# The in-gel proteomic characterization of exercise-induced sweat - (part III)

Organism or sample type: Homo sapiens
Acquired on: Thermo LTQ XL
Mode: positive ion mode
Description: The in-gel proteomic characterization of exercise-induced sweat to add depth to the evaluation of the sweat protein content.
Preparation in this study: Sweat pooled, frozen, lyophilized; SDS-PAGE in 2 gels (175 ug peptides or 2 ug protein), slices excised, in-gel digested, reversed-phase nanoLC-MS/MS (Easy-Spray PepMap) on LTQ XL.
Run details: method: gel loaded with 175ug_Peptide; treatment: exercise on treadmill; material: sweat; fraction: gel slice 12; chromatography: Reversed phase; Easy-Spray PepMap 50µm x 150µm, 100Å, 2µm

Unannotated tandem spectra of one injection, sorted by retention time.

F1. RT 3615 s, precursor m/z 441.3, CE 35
423.1, 1000; 315.1, 702; 421.1, 438; 422.2, 288
424.0, 260; 203.3, 226; 261.4, 195; 255.2, 194
369.3, 177; 425.3, 165; 401.1, 162; 370.3, 154
311.6, 149; 413.4, 127

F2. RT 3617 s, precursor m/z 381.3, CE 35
363.3, 1000; 362.3, 205; 325.2, 203; 354.1, 198
295.3, 180; 352.2, 173; 333.1, 159; 348.4, 122
361.0, 107; 378.3, 104; 241.2, 97; 199.3, 97
266.3, 95; 335.3, 93

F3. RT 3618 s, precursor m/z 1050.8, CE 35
1032.6, 1000; 929.3, 192; 1006.5, 188; 826.2, 156
648.4, 132; 747.8, 117; 1014.4, 112; 986.1, 99
698.4, 98; 991.0, 90; 975.8, 82; 930.5, 79
767.8, 76; 1012.5, 64

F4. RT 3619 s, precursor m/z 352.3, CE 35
310.9, 1000; 335.2, 605; 334.1, 577; 328.8, 577
311.7, 305; 324.3, 211; 295.3, 191; 306.1, 155
297.2, 151; 336.3, 125; 325.3, 124; 267.1, 114
305.1, 108; 309.4, 104

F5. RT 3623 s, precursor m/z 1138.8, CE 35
860.8, 1000; 1120.5, 923; 1090.7, 552; 1002.3, 435
1054.9, 419; 1121.6, 413; 571.1, 404; 766.3, 389
916.3, 346; 873.1, 328; 968.5, 309; 1067.8, 302
900.1, 289; 1102.3, 287

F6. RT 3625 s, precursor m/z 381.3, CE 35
363.2, 1000; 353.2, 415; 337.1, 217; 364.1, 198
362.3, 157; 352.4, 125; 333.7, 122; 146.9, 107
244.9, 106; 339.0, 106; 326.2, 102; 361.0, 101
227.2, 100; 268.1, 98

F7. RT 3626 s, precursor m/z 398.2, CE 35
379.2, 1000; 383.1, 451; 380.1, 308; 381.1, 254
356.3, 175; 311.6, 156; 327.1, 154; 371.4, 144
354.4, 134; 335.3, 127; 281.3, 125; 189.1, 111
298.2, 94; 353.1, 93

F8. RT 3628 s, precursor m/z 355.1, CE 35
267.0, 1000; 337.2, 238; 336.3, 119; 327.2, 78
285.0, 76; 291.2, 64; 309.1, 62; 339.4, 57
335.4, 46; 319.4, 44; 307.2, 40; 311.2, 37
293.3, 29; 280.3, 25

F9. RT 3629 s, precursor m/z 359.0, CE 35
341.2, 1000; 340.3, 493; 331.2, 183; 302.3, 133
315.3, 128; 330.3, 115; 323.5, 105; 259.2, 95
342.3, 87; 268.9, 85; 359.0, 76; 270.0, 75
303.3, 75; 339.4, 69

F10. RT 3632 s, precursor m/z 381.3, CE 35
363.1, 1000; 362.5, 595; 353.0, 544; 335.3, 187
339.6, 160; 327.2, 138; 354.2, 128; 268.7, 120
345.1, 118; 309.2, 111; 213.2, 96; 363.9, 89
341.2, 88; 210.9, 83

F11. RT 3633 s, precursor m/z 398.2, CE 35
379.6, 1000; 380.3, 675; 378.6, 491; 383.1, 442
370.5, 210; 339.4, 202; 369.4, 193; 351.7, 178
342.2, 165; 186.9, 159; 283.1, 158; 381.2, 124
312.5, 100; 239.1, 91

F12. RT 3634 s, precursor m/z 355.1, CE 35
267.1, 1000; 337.2, 176; 336.2, 111; 285.1, 82
339.1, 69; 311.1, 57; 263.1, 50; 327.1, 48
284.3, 48; 335.0, 35; 291.1, 35; 326.1, 33
269.0, 31; 338.0, 29

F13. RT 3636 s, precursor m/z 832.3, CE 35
662.4, 1000; 632.3, 630; 814.5, 572; 813.6, 518
663.4, 351; 646.3, 340; 647.4, 251; 788.4, 209
661.2, 191; 815.4, 187; 794.3, 146; 787.6, 125
796.4, 120; 786.6, 118

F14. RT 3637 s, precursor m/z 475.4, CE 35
457.3, 1000; 376.4, 871; 447.2, 487; 456.4, 465
458.3, 445; 454.9, 282; 361.2, 227; 326.1, 223
429.1, 171; 269.4, 156; 416.9, 156; 434.0, 148
407.0, 143; 415.3, 137

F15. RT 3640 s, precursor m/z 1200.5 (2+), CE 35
1181.9, 1000; 1041.1, 671; 1182.6, 458; 1158.4, 339
1322.9, 329; 1136.5, 322; 1028.9, 300; 1140.9, 284
1157.6, 279; 874.5, 255; 1432.2, 248; 1737.0, 240
664.5, 222; 732.3, 208

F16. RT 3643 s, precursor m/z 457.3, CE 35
439.2, 1000; 416.8, 245; 411.1, 235; 440.1, 204
412.9, 192; 457.5, 156; 429.2, 156; 437.0, 134
358.8, 120; 430.3, 115; 318.9, 107; 379.2, 105
409.3, 104; 441.1, 102

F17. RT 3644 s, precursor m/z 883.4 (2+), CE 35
865.0, 1000; 644.3, 139; 824.5, 128; 823.7, 118
471.4, 109; 766.7, 96; 847.4, 95; 760.5, 89
617.2, 88; 838.7, 85; 677.5, 78; 1111.5, 78
669.3, 76; 866.1, 74

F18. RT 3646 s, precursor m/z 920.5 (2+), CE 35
873.5, 1000; 901.7, 978; 875.0, 840; 902.4, 778
884.7, 753; 903.9, 592; 828.5, 489; 897.9, 466
660.8, 420; 1182.4, 358; 859.9, 340; 900.4, 335
908.7, 324; 806.7, 314

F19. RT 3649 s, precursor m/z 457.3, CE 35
439.2, 1000; 437.0, 320; 413.3, 183; 325.5, 158
429.1, 149; 438.1, 114; 401.0, 103; 394.7, 97
295.3, 93; 326.8, 90; 365.4, 89; 425.5, 79
395.4, 72; 440.5, 71

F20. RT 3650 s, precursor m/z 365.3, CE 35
347.1, 1000; 222.9, 777; 324.1, 229; 345.1, 202
323.4, 183; 319.0, 169; 337.0, 169; 348.0, 147
293.4, 136; 252.1, 132; 210.2, 129; 322.2, 118
224.0, 115; 320.5, 111

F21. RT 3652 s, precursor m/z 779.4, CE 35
761.6, 1000; 762.7, 501; 664.4, 361; 751.4, 344
760.8, 329; 734.4, 289; 551.4, 256; 480.3, 190
744.3, 183; 759.1, 168; 738.2, 168; 534.2, 163
437.3, 160; 719.2, 158

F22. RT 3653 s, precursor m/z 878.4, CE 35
861.4, 1000; 860.4, 927; 850.5, 375; 765.6, 233
849.8, 227; 761.4, 202; 764.9, 183; 763.8, 138
707.4, 136; 779.6, 134; 859.5, 134; 708.4, 122
718.5, 99; 551.5, 94

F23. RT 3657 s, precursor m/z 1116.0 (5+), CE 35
1100.0, 1000; 1103.0, 963; 1229.2, 545; 1099.1, 482
1052.8, 418; 1093.1, 400; 964.0, 386; 1344.5, 361
1343.6, 350; 1200.2, 287; 1056.8, 286; 1335.1, 267
1084.6, 257; 1266.3, 241

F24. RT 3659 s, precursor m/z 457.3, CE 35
439.0, 1000; 437.1, 333; 327.1, 208; 408.7, 184
407.0, 162; 430.3, 145; 429.1, 127; 337.2, 124
416.6, 108; 440.3, 92; 413.0, 90; 421.2, 87
411.3, 84; 414.3, 83

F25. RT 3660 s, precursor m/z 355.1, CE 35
267.0, 1000; 337.2, 176; 284.7, 131; 336.5, 100
327.2, 62; 335.2, 58; 319.1, 57; 310.2, 42
338.1, 35; 270.2, 34; 308.6, 33; 253.1, 29
268.1, 28; 290.9, 26

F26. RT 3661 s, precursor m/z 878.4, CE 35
861.6, 1000; 860.5, 736; 850.4, 603; 765.5, 425
859.7, 292; 779.4, 184; 833.5, 144; 843.4, 132
551.4, 111; 764.7, 110; 761.4, 93; 664.2, 77
650.5, 76; 579.3, 75

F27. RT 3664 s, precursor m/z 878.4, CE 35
861.5, 1000; 860.6, 964; 765.3, 798; 850.6, 559
859.7, 315; 833.4, 228; 843.5, 212; 761.4, 205
849.9, 170; 664.4, 142; 779.4, 107; 651.1, 104
842.3, 99; 692.5, 91

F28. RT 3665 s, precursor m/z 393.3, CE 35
374.9, 1000; 281.2, 779; 351.7, 287; 365.1, 219
349.0, 184; 347.2, 177; 352.3, 158; 373.0, 158
376.2, 146; 392.9, 96; 353.0, 89; 320.9, 77
348.1, 77; 333.2, 76

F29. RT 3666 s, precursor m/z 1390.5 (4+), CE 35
1480.5, 1000; 1594.7, 932; 1437.6, 725; 1632.5, 690
1201.4, 633; 1561.9, 589; 1670.9, 561; 1524.1, 507
1561.0, 490; 1627.5, 449; 1474.8, 437; 1589.8, 396
1481.4, 392; 1626.7, 354

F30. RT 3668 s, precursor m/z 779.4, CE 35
762.5, 1000; 761.4, 748; 664.4, 580; 666.5, 398
551.4, 387; 751.4, 351; 734.4, 285; 480.3, 222
647.3, 185; 760.5, 181; 744.5, 162; 437.1, 142
591.4, 108; 648.5, 104

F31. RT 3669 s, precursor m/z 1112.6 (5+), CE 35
1225.1, 1000; 958.8, 504; 1281.9, 473; 1253.0, 459
1053.1, 359; 1171.1, 358; 1438.5, 333; 1437.7, 324
1196.7, 275; 1175.6, 247; 1049.5, 236; 1201.8, 235
836.8, 234; 1100.3, 232

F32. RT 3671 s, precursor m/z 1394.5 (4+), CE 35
1378.9, 1000; 1486.0, 265; 1374.7, 250; 1374.0, 227
1638.1, 221; 1578.5, 148; 1445.7, 147; 1600.0, 113
1334.6, 106; 1120.6, 93; 1594.2, 88; 1257.0, 84
1567.2, 84; 1611.1, 83

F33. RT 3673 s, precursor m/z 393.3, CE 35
374.9, 1000; 281.2, 616; 376.0, 435; 365.2, 333
347.4, 167; 352.2, 155; 351.5, 133; 307.8, 116
348.1, 113; 357.1, 107; 349.0, 105; 321.3, 96
277.1, 96; 323.2, 95

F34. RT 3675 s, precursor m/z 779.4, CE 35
762.4, 1000; 761.3, 964; 751.4, 484; 666.5, 388
480.2, 344; 664.4, 311; 551.1, 267; 744.5, 263
647.4, 238; 734.6, 174; 760.3, 136; 534.4, 127
636.5, 104; 649.5, 94

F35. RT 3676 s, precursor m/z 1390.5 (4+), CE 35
1561.3, 1000; 1523.8, 949; 1437.5, 929; 1632.5, 868
1480.3, 853; 1344.0, 806; 1543.3, 729; 1291.1, 712
1595.1, 712; 1438.6, 615; 1334.6, 601; 1374.5, 588
1594.4, 538; 951.5, 517

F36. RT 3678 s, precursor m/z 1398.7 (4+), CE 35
1491.2, 1000; 1605.1, 985; 1453.6, 752; 1681.0, 671
1324.4, 643; 1454.5, 636; 1572.5, 622; 1534.2, 580
1201.8, 499; 1643.7, 491; 1319.7, 489; 1382.9, 486
967.8, 479; 1638.9, 470

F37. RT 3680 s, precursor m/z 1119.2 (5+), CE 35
1233.0, 1000; 1343.8, 515; 1257.1, 495; 1100.6, 395
963.5, 385; 1261.3, 383; 1334.7, 369; 1097.8, 353
1290.0, 337; 932.5, 322; 853.4, 303; 1203.9, 298
1137.8, 298; 1201.5, 296

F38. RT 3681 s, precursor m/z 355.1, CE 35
267.0, 1000; 337.1, 153; 285.0, 148; 336.4, 67
327.0, 52; 339.2, 51; 310.9, 47; 335.0, 36
284.4, 30; 314.1, 26; 309.3, 26; 290.9, 23
307.3, 22; 269.0, 20

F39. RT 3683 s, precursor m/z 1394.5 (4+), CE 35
1378.7, 1000; 1374.8, 644; 1379.4, 599; 1486.0, 262
1445.5, 234; 1523.4, 207; 1638.4, 194; 1334.5, 187
1377.0, 186; 1566.1, 185; 1120.5, 183; 1599.6, 171
1343.5, 167; 1676.5, 165

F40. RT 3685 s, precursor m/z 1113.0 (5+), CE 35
1225.0, 1000; 1100.2, 932; 1053.2, 783; 1282.1, 558
1045.8, 512; 1338.3, 458; 1094.9, 438; 809.8, 409
1230.4, 393; 1202.3, 392; 1344.0, 390; 1020.3, 383
1412.4, 372; 1175.4, 347

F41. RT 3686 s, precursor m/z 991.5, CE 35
974.5, 1000; 878.3, 942; 972.8, 818; 973.6, 631
963.5, 619; 862.6, 217; 956.4, 184; 970.5, 159
860.4, 158; 876.7, 139; 861.5, 132; 946.8, 124
551.3, 118; 946.1, 112

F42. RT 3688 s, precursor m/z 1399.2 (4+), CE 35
1491.6, 1000; 1605.0, 811; 1378.4, 802; 1572.3, 796
1334.4, 765; 1323.9, 727; 1352.5, 709; 967.3, 692
1534.5, 636; 1380.6, 510; 1348.7, 496; 1637.8, 490
1606.0, 488; 1343.1, 479

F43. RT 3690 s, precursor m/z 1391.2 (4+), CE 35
1594.3, 1000; 1372.6, 889; 1561.2, 848; 1596.3, 754
1344.0, 694; 1506.1, 673; 1359.1, 647; 1373.8, 636
1523.7, 618; 1480.4, 595; 1588.6, 593; 1589.4, 538
1344.9, 484; 1604.8, 463

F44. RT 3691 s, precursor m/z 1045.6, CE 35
1027.6, 1000; 1026.7, 371; 1028.6, 242; 758.5, 153
1001.6, 153; 998.8, 142; 521.4, 110; 1015.4, 106
1010.0, 104; 1008.9, 89; 1024.6, 86; 741.5, 82
845.4, 76; 1025.4, 68

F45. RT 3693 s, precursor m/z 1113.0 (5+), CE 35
1094.8, 1000; 1094.1, 894; 1225.3, 872; 1196.3, 802
1066.8, 460; 1224.5, 436; 1076.8, 365; 1173.0, 359
1171.6, 350; 1092.9, 322; 1091.8, 310; 1086.2, 289
1096.5, 277; 1180.7, 272

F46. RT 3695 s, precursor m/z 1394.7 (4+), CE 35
1378.6, 1000; 1374.7, 934; 1373.9, 704; 1599.8, 599
1637.5, 365; 1572.6, 360; 1638.3, 359; 932.4, 346
1376.3, 345; 1321.6, 282; 1334.2, 278; 1352.4, 255
1343.6, 243; 1617.2, 225

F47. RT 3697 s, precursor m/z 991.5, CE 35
973.5, 1000; 972.6, 877; 878.5, 726; 974.6, 614
963.6, 483; 944.7, 378; 946.7, 259; 931.8, 203
551.5, 149; 860.2, 141; 861.2, 139; 970.7, 127
761.5, 125; 854.0, 112

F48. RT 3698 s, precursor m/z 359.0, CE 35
340.9, 1000; 340.3, 163; 359.1, 106; 342.0, 101
317.9, 81; 331.2, 77; 339.0, 70; 270.1, 68
312.8, 68; 212.3, 65; 314.9, 63; 319.0, 46
323.1, 44; 327.2, 33

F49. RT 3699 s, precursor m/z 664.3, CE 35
646.0, 1000; 647.1, 576; 604.8, 159; 628.2, 152
636.4, 146; 645.1, 122; 617.8, 119; 551.3, 111
620.9, 102; 619.0, 99; 643.8, 81; 620.0, 76
629.1, 67; 579.5, 59

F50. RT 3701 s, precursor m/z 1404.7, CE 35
1386.1, 1000; 1276.3, 717; 1358.2, 689; 1383.9, 585
1384.8, 542; 1388.0, 453; 1378.7, 415; 1357.5, 383
1362.2, 379; 1295.9, 310; 1317.8, 302; 933.2, 274
967.4, 256; 1340.4, 225

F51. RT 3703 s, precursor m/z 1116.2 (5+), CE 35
1103.4, 1000; 1099.6, 542; 1097.7, 480; 1256.9, 330
1147.3, 300; 1343.4, 285; 1056.1, 273; 1286.0, 220
1045.9, 217; 1229.0, 207; 1184.4, 201; 1413.6, 191
1213.0, 188; 1241.5, 168

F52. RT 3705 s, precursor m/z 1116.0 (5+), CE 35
1102.9, 1000; 1100.0, 880; 1103.8, 875; 1043.5, 734
1056.3, 681; 1097.9, 679; 1200.6, 670; 1343.7, 657
1069.7, 643; 1285.7, 632; 964.2, 602; 1095.9, 547
1257.1, 539; 1098.8, 448

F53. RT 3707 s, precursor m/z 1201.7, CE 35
1183.1, 1000; 1184.0, 556; 1141.7, 533; 1184.8, 419
1157.7, 307; 826.7, 222; 969.3, 206; 1045.6, 200
1166.0, 195; 1179.7, 187; 845.7, 178; 1143.0, 168
1136.4, 162; 1105.7, 149

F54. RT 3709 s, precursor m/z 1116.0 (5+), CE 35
1099.7, 1000; 1097.7, 826; 1103.4, 752; 1094.9, 688
1343.7, 602; 1200.2, 459; 1175.4, 446; 1257.2, 416
964.3, 366; 1286.1, 343; 1212.9, 323; 1056.4, 323
1098.9, 289; 1413.8, 286

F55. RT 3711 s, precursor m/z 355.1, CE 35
267.0, 1000; 336.8, 463; 285.0, 106; 310.9, 63
354.9, 57; 314.0, 46; 326.9, 38; 337.9, 37
319.0, 32; 335.0, 29; 339.1, 28; 284.4, 26
268.9, 22

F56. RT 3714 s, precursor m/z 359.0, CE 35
340.9, 1000; 317.8, 166; 341.9, 135; 358.7, 115
339.0, 62; 269.0, 50; 330.8, 43; 314.9, 40
315.9, 33; 313.0, 32; 342.9, 32; 318.6, 30
212.1, 30; 270.2, 27

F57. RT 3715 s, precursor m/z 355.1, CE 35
266.9, 1000; 336.9, 413; 284.9, 176; 354.9, 81
311.0, 64; 336.2, 55; 314.0, 55; 319.0, 33
339.0, 32; 309.0, 29; 338.0, 27; 311.9, 22
335.2, 22

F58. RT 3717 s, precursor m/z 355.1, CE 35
267.1, 1000; 336.8, 418; 284.9, 104; 355.0, 96
313.2, 33; 318.8, 31; 339.2, 31; 338.1, 28
311.0, 28; 314.1, 26; 327.1, 23; 268.9, 21

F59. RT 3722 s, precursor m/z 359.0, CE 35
340.9, 1000; 358.9, 120; 342.2, 84; 317.8, 77
327.0, 74; 338.9, 59; 212.1, 52; 315.2, 44
270.0, 38; 268.9, 35; 331.0, 29; 268.0, 27
314.4, 25; 271.0, 24

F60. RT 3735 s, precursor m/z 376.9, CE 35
358.9, 1000; 281.0, 328; 358.3, 273; 376.8, 103
336.0, 69; 298.8, 67; 357.0, 53; 340.9, 44
335.0, 39; 333.3, 36; 359.9, 30; 338.9, 29
332.3, 28; 348.8, 28
